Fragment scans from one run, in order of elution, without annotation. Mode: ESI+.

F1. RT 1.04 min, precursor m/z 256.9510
```
(132.9628,106)
(134.9544,536)
(135.8862,80)
(135.9326,85)
(136.9463,93)
(138.9356,108)
(152.9476,99)
(164.9570,104)
(166.0412,93)
(176.9480,97)
(178.9431,999)
(179.9421,131)
(179.9614,155)
(180.9259,85)
(180.9325,55)
(189.1674,87)
(196.9578,106)
(200.9245,102)
(206.9531,102)
(214.0685,87)
(219.0979,93)
(228.1248,99)
(233.0969,97)
(236.9324,74)
```

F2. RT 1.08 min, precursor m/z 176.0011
```
(94.0369,45)
(97.9920,999)
(98.9898,65)
(99.9941,61)
(100.9777,64)
(101.0008,315)
(106.9981,618)
(107.9948,151)
(108.9974,46)
(115.9649,49)
(116.0029,122)
(117.0015,56)
(117.9344,47)
(125.0061,58)
(130.0384,52)
(136.9996,726)
(137.1055,44)
(137.9991,55)
(138.9971,114)
(139.1068,45)
(140.0073,118)
(146.0056,472)
(147.0025,136)
(150.0102,46)
(161.9197,55)
(174.0844,45)
(174.1211,70)
```

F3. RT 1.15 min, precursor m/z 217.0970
```
(97.9927,167)
(99.9890,49)
(100.9817,58)
(107.0002,179)
(107.9946,104)
(109.0015,46)
(110.0034,49)
(116.0046,154)
(122.9863,81)
(129.9862,51)
(134.9513,51)
(136.9996,999)
(137.9985,119)
(138.9938,52)
(140.9960,56)
(146.0059,375)
(147.0070,57)
(148.9954,52)
(150.9503,46)
(157.0060,63)
(158.0828,46)
(173.0800,46)
(176.0044,163)
(176.9348,47)
(177.0038,110)
(178.0087,58)
(178.9440,70)
(198.9709,47)
```

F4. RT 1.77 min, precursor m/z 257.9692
```
(111.1231,60)
(132.9393,55)
(134.9533,370)
(136.9501,124)
(139.0059,84)
(144.9681,67)
(148.9274,67)
(151.1118,75)
(152.9623,77)
(155.1412,69)
(169.0115,75)
(172.9230,81)
(173.2084,81)
(176.9455,86)
(178.9439,999)
(179.9546,167)
(180.9308,66)
(181.9366,60)
(191.0388,72)
(196.9536,189)
(197.9784,57)
(198.9564,77)
(199.9803,80)
(207.1706,74)
(219.2039,67)
(219.8910,87)
(227.1037,94)
(256.2611,91)
```

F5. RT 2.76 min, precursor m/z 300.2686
```
(111.0810,369)
(129.0641,369)
(135.0427,412)
(140.1426,528)
(143.0904,405)
(151.0406,340)
(154.0373,383)
(162.9711,999)
(168.0939,463)
(177.9980,340)
(180.9856,586)
(189.9425,398)
(192.0303,391)
(214.9441,412)
(216.0501,369)
(219.1035,427)
(220.0992,485)
(223.0909,398)
(240.9840,767)
(244.2175,420)
(246.1280,420)
(256.1326,376)
(257.2498,535)
(265.0712,391)
(267.1569,420)
(283.1437,347)
(285.7487,405)
(298.2163,579)
```

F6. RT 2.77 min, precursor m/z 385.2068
```
(105.0705,604)
(133.1044,626)
(136.9725,516)
(151.9594,516)
(190.8763,483)
(205.0444,483)
(207.0901,999)
(218.1205,593)
(230.9530,472)
(233.2120,636)
(236.1605,483)
(247.0406,472)
(249.1128,549)
(267.1655,483)
(269.0656,472)
(272.0021,505)
(278.1488,483)
(298.1569,505)
(300.0995,516)
(307.0526,669)
(308.0544,538)
(308.1419,472)
(328.1590,538)
(331.1476,483)
(349.1965,549)
(360.9807,571)
(366.2411,505)
(383.2903,604)
```

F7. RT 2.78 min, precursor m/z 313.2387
```
(95.0607,556)
(107.0878,522)
(136.0415,669)
(140.1157,613)
(143.0476,602)
(147.0822,545)
(168.1146,533)
(178.0857,897)
(186.0347,579)
(190.0716,533)
(195.0931,511)
(206.9843,545)
(208.1485,579)
(214.0770,602)
(216.9375,636)
(225.1700,624)
(226.0878,783)
(239.1708,522)
(252.1990,590)
(253.9490,567)
(267.1285,647)
(272.1237,636)
(285.2578,567)
(293.1579,567)
(295.1768,522)
(296.1612,624)
(297.1210,885)
(311.1855,999)
```

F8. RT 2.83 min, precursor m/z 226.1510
```
(100.9958,574)
(105.0687,999)
(107.0467,637)
(109.0598,587)
(114.9597,625)
(129.0688,862)
(134.9735,612)
(137.0044,612)
(140.0357,712)
(145.0976,637)
(149.0951,649)
(150.0469,599)
(158.0629,574)
(163.0488,574)
(163.9421,637)
(165.0245,662)
(167.0624,936)
(175.0496,587)
(177.0779,599)
(179.1206,662)
(182.1156,612)
(183.0848,662)
(183.1455,712)
(187.0570,574)
(187.9237,612)
(191.1792,637)
(209.1147,599)
(224.1268,737)
```

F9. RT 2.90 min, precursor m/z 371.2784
```
(114.0948,118)
(132.9071,120)
(178.0963,98)
(185.0764,112)
(186.1351,116)
(193.1463,138)
(196.0840,118)
(196.1648,190)
(197.1717,108)
(203.9742,102)
(212.1239,100)
(257.1084,116)
(262.1016,104)
(263.1919,144)
(280.1894,644)
(281.1840,142)
(293.2049,186)
(295.1252,100)
(298.0789,112)
(305.1339,120)
(312.2145,865)
(313.2180,236)
(314.2254,114)
(334.1062,100)
(368.2934,112)
(369.1292,122)
(369.1809,244)
(369.2232,999)
```

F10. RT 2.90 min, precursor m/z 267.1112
```
(94.0523,463)
(105.0686,649)
(111.0538,515)
(123.0090,474)
(124.0842,505)
(133.1091,536)
(155.1063,556)
(161.1001,494)
(163.0563,577)
(163.9751,474)
(164.0643,463)
(166.0709,453)
(167.1045,484)
(173.0223,463)
(177.1358,587)
(217.1046,484)
(221.1310,999)
(224.0841,742)
(226.1057,556)
(229.0634,474)
(231.1769,587)
(243.9067,525)
(249.1820,474)
(251.2443,463)
(252.1253,628)
(265.1025,731)
(265.1349,628)
(265.1925,608)
```

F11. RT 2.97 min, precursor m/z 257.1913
```
(95.0995,221)
(99.0390,216)
(101.9444,231)
(105.0690,489)
(121.0259,237)
(122.0947,368)
(130.8386,242)
(142.1066,242)
(153.1395,237)
(171.0800,368)
(172.0786,226)
(176.0702,300)
(178.0273,273)
(178.9481,294)
(187.1264,247)
(198.2165,268)
(202.1562,252)
(209.1031,221)
(209.1549,237)
(219.1802,231)
(225.0954,252)
(230.0829,326)
(230.1553,221)
(237.1942,368)
(239.1550,247)
(240.1939,242)
(255.1248,279)
(255.2017,999)
```

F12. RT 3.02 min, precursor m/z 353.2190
```
(98.0609,111)
(123.1141,89)
(139.1067,90)
(140.0497,87)
(151.0994,85)
(161.1318,127)
(203.1421,111)
(205.1186,104)
(213.1664,89)
(223.0840,94)
(224.1496,101)
(233.0570,89)
(247.1127,85)
(255.1366,94)
(259.1262,118)
(273.1129,116)
(275.2056,89)
(280.2208,103)
(307.1085,90)
(312.6795,94)
(313.1654,92)
(315.1913,139)
(324.1905,87)
(331.1042,90)
(333.2020,104)
(339.1531,101)
(351.2119,999)
(351.2528,144)
```

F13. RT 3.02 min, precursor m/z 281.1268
```
(97.0622,584)
(105.0685,727)
(133.0815,532)
(135.0820,519)
(135.1121,571)
(150.9747,558)
(157.0284,662)
(164.0694,558)
(165.1624,558)
(168.1017,636)
(180.1368,675)
(185.1290,532)
(191.0387,662)
(194.9735,571)
(195.0902,844)
(208.1313,649)
(219.1801,701)
(221.0464,558)
(223.0936,558)
(231.1073,558)
(233.0813,636)
(233.1543,623)
(239.1004,597)
(245.1890,571)
(253.2294,597)
(261.1496,558)
(274.1302,805)
(279.1873,999)
```

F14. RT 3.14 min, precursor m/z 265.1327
```
(112.9899,391)
(113.1338,439)
(121.0675,391)
(122.0990,352)
(127.0394,447)
(129.0688,439)
(140.1463,367)
(148.0766,383)
(155.1039,383)
(159.1181,375)
(166.1206,344)
(180.9820,336)
(181.9419,352)
(191.1626,344)
(192.0470,336)
(195.0292,416)
(203.0316,432)
(203.1820,416)
(209.0685,367)
(219.0947,360)
(220.1035,391)
(226.0998,439)
(229.1569,432)
(244.0529,360)
(247.1249,407)
(247.1691,391)
(249.1790,423)
(263.1686,999)
```

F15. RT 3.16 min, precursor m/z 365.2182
```
(105.0687,445)
(119.0829,395)
(125.0241,487)
(136.9723,445)
(139.0389,470)
(149.0636,495)
(151.1095,445)
(153.0929,437)
(162.0896,403)
(162.9143,411)
(183.0688,395)
(195.0600,420)
(201.0374,420)
(207.0533,411)
(221.1592,428)
(238.1157,999)
(256.1204,420)
(256.1490,512)
(263.1213,663)
(279.1191,479)
(280.0847,395)
(288.1127,420)
(331.2026,495)
(345.1031,470)
(347.1744,454)
(348.1863,403)
(349.2001,454)
(363.1793,965)
```

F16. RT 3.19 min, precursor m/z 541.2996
```
(139.0718,237)
(178.1153,242)
(200.9500,233)
(211.0710,296)
(212.9315,273)
(216.1237,220)
(221.1001,237)
(285.0600,394)
(294.2023,237)
(304.1549,197)
(308.1250,260)
(318.1168,202)
(325.2457,206)
(340.1883,197)
(353.1810,220)
(362.2496,206)
(383.2445,246)
(394.2443,197)
(445.2639,202)
(447.3112,350)
(463.2757,197)
(475.3314,237)
(477.1514,260)
(477.3076,999)
(512.7929,229)
(527.3130,237)
(539.2557,215)
(539.2943,229)
```

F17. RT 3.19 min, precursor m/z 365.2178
```
(105.0688,349)
(111.0056,278)
(111.0415,260)
(125.0620,284)
(147.1090,290)
(163.1151,301)
(173.0751,514)
(179.0675,301)
(204.0656,260)
(205.0779,278)
(210.1524,355)
(211.0710,325)
(227.1400,349)
(231.1018,343)
(236.0449,272)
(238.1143,532)
(241.0465,290)
(263.1150,266)
(279.1195,656)
(280.1448,319)
(283.0439,266)
(291.1573,301)
(318.2552,319)
(319.1533,284)
(326.0790,284)
(332.1887,443)
(363.1743,999)
(363.2345,390)
```

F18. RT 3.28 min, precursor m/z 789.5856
```
(123.1126,460)
(133.1047,469)
(137.1327,504)
(149.1317,460)
(175.0682,504)
(193.1162,451)
(207.0677,424)
(217.1168,469)
(219.2129,442)
(277.2141,433)
(285.1843,610)
(301.2192,902)
(319.2322,442)
(327.1941,433)
(337.2343,424)
(378.2305,522)
(379.2686,451)
(380.2461,424)
(443.2752,433)
(503.3948,504)
(527.2031,495)
(539.2864,478)
(561.8569,645)
(597.1370,478)
(627.5054,442)
(681.5354,504)
(753.5773,495)
(772.5857,999)
```

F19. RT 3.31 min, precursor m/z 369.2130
```
(136.9973,142)
(152.1140,158)
(155.0293,207)
(158.0452,111)
(165.0525,111)
(169.0993,188)
(205.1271,116)
(205.1556,114)
(208.0982,182)
(209.1030,138)
(225.1061,253)
(226.1161,168)
(239.0861,713)
(239.1201,172)
(240.0923,227)
(247.2097,122)
(249.1118,182)
(265.2334,116)
(267.1178,257)
(268.1621,114)
(289.1368,146)
(291.1928,170)
(327.1838,332)
(337.2388,113)
(346.2052,116)
(351.2130,124)
(367.2054,349)
(367.2427,999)
```

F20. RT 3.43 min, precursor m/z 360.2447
```
(105.0344,106)
(107.0858,67)
(110.9742,67)
(122.0621,185)
(124.0732,67)
(135.0752,68)
(178.1177,75)
(207.1821,65)
(218.1185,72)
(227.1697,69)
(231.0984,79)
(235.0548,68)
(247.2380,68)
(251.0489,68)
(253.1600,68)
(264.2300,999)
(265.2354,218)
(266.2339,117)
(273.1888,64)
(290.2007,72)
(296.2545,85)
(297.2632,75)
(306.6764,72)
(317.0593,64)
(328.2292,736)
(329.2297,265)
(330.2293,147)
(358.2112,86)
```

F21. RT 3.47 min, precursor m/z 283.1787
```
(107.0838,999)
(111.0791,697)
(119.0859,534)
(127.0956,546)
(133.0817,662)
(141.0910,685)
(149.0538,581)
(157.1060,639)
(161.1281,534)
(163.1506,651)
(182.1085,523)
(197.1852,848)
(203.0999,523)
(204.1337,604)
(208.9680,743)
(209.1637,546)
(217.1548,546)
(219.1715,616)
(225.1911,639)
(226.1749,592)
(235.1251,697)
(238.1764,523)
(240.1941,616)
(242.9846,604)
(248.2407,639)
(251.0806,674)
(265.0911,581)
(281.1703,709)
```

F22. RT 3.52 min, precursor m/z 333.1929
```
(137.0510,319)
(137.1279,340)
(143.1430,305)
(145.0401,319)
(151.0727,397)
(161.0919,439)
(161.1306,439)
(169.0193,305)
(175.1102,319)
(184.1313,439)
(193.1161,361)
(206.9959,319)
(229.0425,368)
(253.2456,375)
(255.1433,375)
(257.9759,822)
(271.1956,361)
(273.0244,382)
(273.0704,340)
(293.2025,475)
(295.1824,319)
(301.1801,347)
(312.1487,333)
(314.1740,340)
(316.1993,567)
(316.9885,368)
(319.2179,312)
(331.1874,999)
```

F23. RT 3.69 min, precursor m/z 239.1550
```
(98.0689,47)
(107.0838,53)
(111.0445,54)
(111.0770,46)
(123.1187,68)
(128.9604,49)
(137.0582,103)
(137.0977,52)
(138.0596,80)
(149.1365,52)
(151.0703,47)
(153.0879,51)
(153.1249,58)
(158.9450,48)
(162.9717,207)
(162.9955,54)
(177.9558,52)
(179.1413,999)
(180.1460,88)
(193.1538,87)
(195.9422,52)
(198.0598,58)
(198.0899,63)
(200.0958,57)
(203.0885,48)
(217.0434,61)
(221.1540,138)
(224.1946,47)
```

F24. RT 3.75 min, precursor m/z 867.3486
```
(161.0928,23)
(414.1185,21)
(437.1885,83)
(453.1669,999)
(454.1691,456)
(455.1653,186)
(456.1734,52)
(457.2415,29)
(704.8231,30)
(725.3195,21)
```

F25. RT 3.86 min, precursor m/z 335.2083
```
(103.0405,227)
(105.0721,213)
(109.0974,329)
(125.0931,174)
(135.0731,156)
(140.9607,166)
(146.1041,177)
(147.0801,301)
(153.0708,181)
(177.1258,202)
(179.0835,166)
(179.1394,181)
(185.1381,227)
(239.1590,174)
(257.9733,319)
(259.1652,174)
(260.2269,166)
(271.1598,223)
(273.1367,159)
(287.1410,163)
(290.1672,159)
(295.1809,531)
(301.2080,287)
(302.1484,170)
(315.6826,163)
(317.2102,259)
(333.1383,174)
(333.1974,999)
```

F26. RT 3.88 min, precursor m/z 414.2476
```
(119.0826,827)
(129.0081,687)
(138.0458,749)
(143.1005,733)
(151.0021,671)
(160.0539,765)
(161.1284,702)
(171.1873,812)
(183.0718,702)
(197.9789,749)
(207.0938,687)
(212.9725,827)
(215.0398,640)
(215.1069,702)
(255.1947,702)
(296.2238,671)
(317.1948,655)
(319.1582,921)
(339.1972,718)
(353.1703,687)
(355.2380,733)
(356.1352,718)
(357.2082,687)
(368.1495,718)
(368.2068,671)
(369.1628,999)
(380.1923,671)
(411.3451,702)
```

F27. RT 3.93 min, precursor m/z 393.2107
```
(126.0877,98)
(136.0833,174)
(137.0592,240)
(152.0429,189)
(154.0846,209)
(163.0716,101)
(191.0675,211)
(197.9979,119)
(226.0609,113)
(235.1294,260)
(247.1388,131)
(250.1500,183)
(263.1532,100)
(266.1581,107)
(269.1702,162)
(271.1331,103)
(286.1182,109)
(303.1128,144)
(304.1210,222)
(311.1610,105)
(323.1976,107)
(342.2373,178)
(347.1812,277)
(357.2069,152)
(360.2496,999)
(361.2574,201)
(391.2455,160)
(393.2164,620)
```

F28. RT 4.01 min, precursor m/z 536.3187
```
(109.1016,66)
(138.0925,68)
(140.0643,58)
(148.1224,75)
(155.0696,58)
(178.0836,75)
(179.1050,72)
(188.0742,55)
(189.1211,58)
(202.0521,69)
(224.1205,61)
(226.9512,55)
(234.7869,84)
(256.0857,58)
(267.2022,61)
(278.1464,59)
(278.2078,999)
(279.2094,387)
(283.1648,59)
(292.1543,93)
(301.8996,56)
(319.2470,58)
(342.2218,59)
(349.1680,58)
(405.2337,62)
(433.8763,65)
(453.2208,56)
(468.2245,61)
```

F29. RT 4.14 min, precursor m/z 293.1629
```
(105.0707,387)
(109.1097,403)
(135.1239,387)
(145.1024,387)
(150.1006,379)
(151.0678,341)
(160.1315,999)
(161.0978,341)
(161.1331,596)
(182.0763,317)
(191.1373,457)
(192.1134,325)
(192.1409,348)
(217.1958,333)
(231.0713,395)
(231.2045,372)
(232.8842,317)
(238.0476,403)
(239.0295,364)
(261.1453,457)
(262.1454,356)
(266.9090,387)
(274.3383,341)
(277.1013,317)
(277.2182,527)
(291.1519,635)
(291.1933,929)
(291.2360,496)
```

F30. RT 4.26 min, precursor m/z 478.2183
```
(166.0566,806)
(211.1229,597)
(232.9146,656)
(248.1216,671)
(269.9974,806)
(272.1668,641)
(286.8572,597)
(303.9118,641)
(304.9954,641)
(321.2162,597)
(323.1597,806)
(327.9217,775)
(331.1953,641)
(339.0473,612)
(350.1835,641)
(363.1743,641)
(374.1999,612)
(385.1404,686)
(395.0428,775)
(396.9876,686)
(399.2055,999)
(413.2236,731)
(420.3305,775)
(435.1328,641)
(437.1321,701)
(441.2395,790)
(470.6863,597)
(471.2090,955)
```

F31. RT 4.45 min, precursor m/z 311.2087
```
(101.0700,617)
(141.0873,651)
(153.1202,528)
(159.1185,584)
(161.0172,528)
(161.0983,528)
(171.1065,584)
(173.1276,550)
(173.1459,662)
(175.1448,628)
(189.1375,617)
(202.8592,673)
(227.2001,550)
(230.8872,752)
(231.1413,550)
(242.2317,516)
(248.9660,595)
(250.1546,539)
(265.2202,909)
(275.1272,662)
(277.2153,999)
(290.6898,505)
(291.1787,505)
(294.1547,550)
(299.0566,595)
(307.9331,786)
(309.1228,786)
(309.1988,505)
```

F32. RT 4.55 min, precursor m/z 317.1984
```
(95.0842,445)
(107.0442,356)
(119.0787,286)
(121.1006,312)
(128.0692,350)
(151.1022,318)
(180.9931,286)
(181.0868,305)
(181.1190,325)
(183.1416,337)
(202.0038,325)
(214.9112,325)
(224.9764,293)
(229.1242,293)
(237.1625,369)
(239.1744,382)
(239.9878,299)
(240.1142,407)
(240.9786,331)
(257.9938,356)
(261.0818,299)
(274.1837,318)
(275.8638,325)
(281.1385,375)
(283.2014,293)
(299.1992,916)
(300.1969,477)
(315.2242,999)
```

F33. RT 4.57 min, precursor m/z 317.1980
```
(165.1297,181)
(179.1369,156)
(180.9832,138)
(182.0712,195)
(192.9090,149)
(198.1077,149)
(205.1135,152)
(215.0514,135)
(220.9287,135)
(223.0669,142)
(223.1234,170)
(229.1002,174)
(236.2041,212)
(239.1992,142)
(240.9818,156)
(254.1369,145)
(254.9308,142)
(264.1881,195)
(274.0816,138)
(277.2123,145)
(278.2128,149)
(283.8283,138)
(293.0735,177)
(294.9438,145)
(296.9400,188)
(299.1954,553)
(300.2024,241)
(315.2238,999)
```

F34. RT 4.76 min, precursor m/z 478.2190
```
(299.0900,945)
(476.2969,999)
```

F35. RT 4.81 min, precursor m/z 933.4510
```
(478.2331,999)
(479.2355,259)
(480.2301,262)
(481.2320,71)
```

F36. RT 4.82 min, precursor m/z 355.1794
```
(107.0830,793)
(109.0975,555)
(140.9821,729)
(149.0638,555)
(185.1296,714)
(202.9074,777)
(208.0515,587)
(215.1360,619)
(219.1631,682)
(235.1408,729)
(249.1859,777)
(261.9928,777)
(262.1765,587)
(268.1368,825)
(280.1451,793)
(281.1754,729)
(284.9225,777)
(288.9279,666)
(294.0967,729)
(309.2094,888)
(313.1840,666)
(315.1703,571)
(325.1797,999)
(326.1800,555)
(331.2176,825)
(344.2093,698)
(353.1589,555)
(353.3085,602)
```

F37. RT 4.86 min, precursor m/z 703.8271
```
(167.0582,81)
(278.1424,88)
(320.1252,91)
(329.2346,81)
(388.2452,126)
(393.2839,82)
(417.2588,116)
(424.2245,209)
(425.7091,105)
(427.1930,84)
(432.1909,119)
(438.1635,188)
(456.2472,118)
(458.1988,90)
(475.2254,999)
(475.7249,527)
(476.2198,799)
(476.3491,93)
(476.7236,363)
(477.2235,314)
(477.7292,91)
(478.2176,286)
(479.7759,81)
(494.2709,82)
(500.2316,81)
(505.1718,97)
(553.6160,91)
(599.5900,98)
```

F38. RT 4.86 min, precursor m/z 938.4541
```
(478.2320,872)
(479.2342,486)
(480.2297,999)
(481.2310,234)
(482.2340,50)
```

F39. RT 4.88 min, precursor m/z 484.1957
```
(111.0392,41)
(121.1026,42)
(124.1198,41)
(143.0810,43)
(178.1229,45)
(215.1034,46)
(224.2034,42)
(285.1268,39)
(288.1968,38)
(291.1032,38)
(295.1721,44)
(324.1728,45)
(326.2115,42)
(331.1732,41)
(365.1794,38)
(399.1435,42)
(424.2212,48)
(425.2329,41)
(427.2249,46)
(434.1779,41)
(447.2351,50)
(456.2524,81)
(467.7030,42)
(480.1335,41)
(480.2270,46)
(481.2317,999)
(482.2374,531)
(482.3035,42)
```

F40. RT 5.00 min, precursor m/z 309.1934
```
(117.0672,30)
(121.0676,37)
(129.8389,33)
(133.0982,32)
(147.0751,31)
(153.0879,30)
(155.1016,34)
(158.0605,30)
(190.0992,32)
(201.1615,35)
(205.1961,36)
(206.0876,47)
(207.0974,999)
(208.0989,119)
(229.0758,30)
(240.1695,34)
(251.1899,33)
(256.0598,37)
(267.1432,51)
(268.2130,33)
(275.1950,100)
(276.1281,30)
(276.1994,57)
(287.1505,37)
(291.1899,54)
(293.2020,30)
(307.1555,31)
(307.1836,77)
```

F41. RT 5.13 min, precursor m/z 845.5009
```
(135.0014,493)
(209.1149,467)
(226.9540,558)
(250.8663,454)
(264.9682,558)
(265.1723,597)
(285.1272,467)
(304.1028,558)
(354.2591,506)
(388.8289,480)
(398.2593,999)
(399.2691,363)
(462.2462,597)
(478.2259,532)
(543.2736,545)
(566.3007,506)
(581.1464,662)
(601.2493,480)
(646.1787,467)
(687.8740,714)
(829.0872,584)
(830.3312,532)
(834.5176,493)
(841.5415,519)
(842.5833,999)
```

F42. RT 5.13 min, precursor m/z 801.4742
```
(155.0720,999)
(200.9556,647)
(201.0346,721)
(228.1279,777)
(261.1202,647)
(321.2556,869)
(399.2750,777)
(412.2493,777)
(426.2603,758)
(509.8629,666)
(538.7967,814)
(551.1423,703)
(553.2704,721)
(578.7785,666)
(601.2610,684)
(610.8433,740)
(665.9590,832)
(709.2157,740)
(743.1006,832)
(758.1238,647)
(781.5053,981)
(792.3230,777)
(798.5335,721)
```

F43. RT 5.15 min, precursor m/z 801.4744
```
(124.0689,464)
(215.0598,523)
(221.1385,464)
(235.0672,559)
(258.9536,571)
(267.1205,535)
(398.2642,999)
(409.9366,464)
(425.2681,523)
(427.2304,452)
(458.1615,547)
(510.8653,500)
(581.3621,488)
(601.3954,583)
(618.1948,559)
(658.7360,464)
(671.9045,713)
(708.1556,595)
(719.6480,452)
(723.4119,452)
(727.4058,571)
(730.9531,523)
(731.8574,511)
(746.8107,476)
(754.2484,547)
(784.3453,488)
(797.5414,844)
(798.4555,452)
```

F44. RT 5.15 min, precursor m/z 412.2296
```
(121.0698,999)
(131.0597,735)
(131.0825,514)
(133.0863,676)
(145.0138,617)
(147.1138,529)
(171.0542,691)
(189.1126,838)
(192.9419,602)
(193.1549,602)
(199.1228,720)
(205.1559,647)
(206.0407,514)
(209.1148,617)
(221.1300,808)
(248.0307,647)
(255.1815,573)
(276.1545,764)
(318.1876,573)
(323.1240,544)
(341.1396,544)
(371.1950,691)
(372.1044,779)
(372.1736,749)
(377.7041,632)
(380.2188,588)
(381.2130,617)
(410.2269,661)
```

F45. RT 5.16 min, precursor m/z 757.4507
```
(196.0982,368)
(260.1240,368)
(275.1136,494)
(278.9100,431)
(339.1206,547)
(340.8933,389)
(383.2281,337)
(384.2151,452)
(398.2638,852)
(399.2700,999)
(407.1928,641)
(409.0103,389)
(411.7925,400)
(414.2449,410)
(486.8564,378)
(498.2709,378)
(536.1616,547)
(554.8397,473)
(595.2366,431)
(644.7979,536)
(646.8110,389)
(667.2794,473)
(680.2101,368)
(687.2629,662)
(731.2167,389)
(753.5026,337)
(754.5107,547)
```

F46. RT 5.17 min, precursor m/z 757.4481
```
(107.9590,343)
(123.0733,350)
(214.1124,307)
(237.0643,357)
(241.1886,371)
(251.0271,350)
(277.2082,314)
(301.1700,321)
(319.1898,350)
(323.2458,357)
(327.1798,300)
(371.0495,314)
(381.2093,293)
(383.2199,485)
(385.2148,343)
(398.2683,999)
(399.2626,500)
(400.2703,514)
(445.2135,314)
(477.2731,400)
(486.8786,321)
(577.7830,321)
(593.8683,385)
(669.4719,378)
(681.0109,300)
(753.5023,371)
(754.5270,343)
(755.4354,443)
```

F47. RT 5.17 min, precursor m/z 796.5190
```
(131.0666,406)
(147.0761,999)
(149.9666,505)
(157.0961,416)
(163.0770,564)
(163.1125,534)
(166.0901,396)
(195.1018,594)
(226.9600,554)
(232.1802,435)
(233.1866,841)
(235.1223,416)
(244.1279,445)
(259.2100,406)
(267.1499,396)
(278.2225,396)
(302.9793,406)
(398.2671,495)
(417.2188,534)
(419.2500,435)
(451.0914,574)
(514.1685,406)
(536.3278,435)
(606.4387,406)
(723.1233,435)
(744.4794,406)
(758.6446,514)
(773.9120,455)
```

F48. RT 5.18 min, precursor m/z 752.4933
```
(134.0618,135)
(147.0728,167)
(152.9969,142)
(165.0963,132)
(193.1190,132)
(227.9476,135)
(233.1821,328)
(279.1263,167)
(299.1975,151)
(317.1873,145)
(331.1883,139)
(345.2585,142)
(350.8880,142)
(361.2388,148)
(362.2230,135)
(375.1671,135)
(377.2400,489)
(398.2614,999)
(399.2654,476)
(420.1552,176)
(501.2435,158)
(526.0385,145)
(529.1702,151)
(558.1878,132)
(560.0233,145)
(584.9336,139)
(736.4869,271)
(737.4793,236)
```

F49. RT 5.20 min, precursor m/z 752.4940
```
(147.0754,288)
(165.0862,214)
(175.0947,282)
(177.1286,276)
(219.1366,237)
(226.0705,243)
(226.9572,322)
(233.1854,293)
(253.1384,254)
(277.2140,632)
(287.2589,265)
(363.1635,237)
(375.2061,254)
(377.2359,231)
(398.2673,999)
(399.2673,694)
(415.2416,214)
(442.1785,243)
(443.1626,226)
(452.9115,226)
(479.2280,214)
(480.8852,220)
(483.1663,271)
(541.1237,254)
(618.1907,237)
(714.4844,248)
(736.4966,231)
(737.5016,248)
```

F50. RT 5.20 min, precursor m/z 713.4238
```
(156.0726,192)
(221.1388,208)
(227.1252,151)
(243.1216,159)
(273.1039,151)
(275.2098,175)
(292.9441,163)
(296.1483,147)
(322.8490,167)
(349.1531,175)
(352.2842,151)
(375.9698,171)
(379.1373,155)
(397.2222,167)
(398.2645,999)
(403.1070,155)
(407.2376,151)
(477.2127,192)
(485.1546,196)
(492.2784,159)
(500.1261,224)
(501.1504,163)
(592.1337,204)
(660.7257,257)
(692.4395,220)
(702.2737,179)
(709.4868,216)
(710.5053,228)
```

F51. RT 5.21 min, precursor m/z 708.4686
```
(153.0512,404)
(158.9553,294)
(163.1130,331)
(165.0876,433)
(187.1228,287)
(234.1864,345)
(275.1933,345)
(275.2362,309)
(307.1967,345)
(311.2321,294)
(319.1510,345)
(330.2185,323)
(355.1629,353)
(361.2353,345)
(371.1584,477)
(371.3490,309)
(398.2672,544)
(413.0057,338)
(415.1727,309)
(439.2452,353)
(550.8999,287)
(569.9163,309)
(574.0815,382)
(601.3084,360)
(642.8191,287)
(691.4688,999)
(693.4915,404)
(705.3046,309)
```

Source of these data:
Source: Cyanobacteria
MS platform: maXis
Preparation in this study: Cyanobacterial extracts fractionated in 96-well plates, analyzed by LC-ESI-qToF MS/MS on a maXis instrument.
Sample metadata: method: LC-ESI-qToF MS/MS, maXis
Title: Cyanobacteria
Accession: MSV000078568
